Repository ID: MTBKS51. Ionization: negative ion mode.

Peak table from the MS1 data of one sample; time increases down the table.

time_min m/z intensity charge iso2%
14.88 113.924 2.3e1 - -
14.89 101.929 2.1e1 - -
14.89 145.924 1.1e1 - -
14.90 713.192 1.3e1 - -
14.90 126.929 7.1e0 - -
14.91 136.894 3.9e1 - -
14.91 741.461 1.7e1 - -
14.92 120.899 1.4e1 - -
14.92 172.831 1.2e1 - -
14.95 406.273 2.4e1 - -
14.96 114.938 2.6e1 - -
14.96 170.838 2.0e1 - -
14.96 341.719 1.1e1 - -
14.96 699.488 7.1e0 - -
14.97 135.897 1.0e1 - -
14.97 457.795 9.1e0 - -
14.99 311.169 8.4e0 - -
15.01 174.867 3.0e1 - -
15.01 853.479 7.1e0 - -
15.02 325.186 4.1e1 - -
15.02 101.934 2.3e1 - -
15.02 135.897 1.0e1 - -
15.03 741.475 1.9e1 - -
15.04 216.850 3.3e1 - -
15.04 723.554 7.1e0 - -
15.04 699.498 7.1e0 - -
15.05 815.492 2.8e1 - -
15.05 183.860 1.0e1 - -
15.06 325.180 3.7e1 - -
15.06 299.776 1.7e1 - -
15.06 492.103 8.1e0 - -
15.07 142.938 8.1e0 - -
15.07 268.780 6.1e0 - -
15.09 276.791 2.1e1 - -
15.09 283.787 1.4e1 - -
15.09 112.986 3.1e1 - -
15.09 308.753 2.2e1 - -
15.09 260.806 6.5e0 - -
15.10 144.922 3.9e1 - -
15.10 406.274 2.8e1 - -
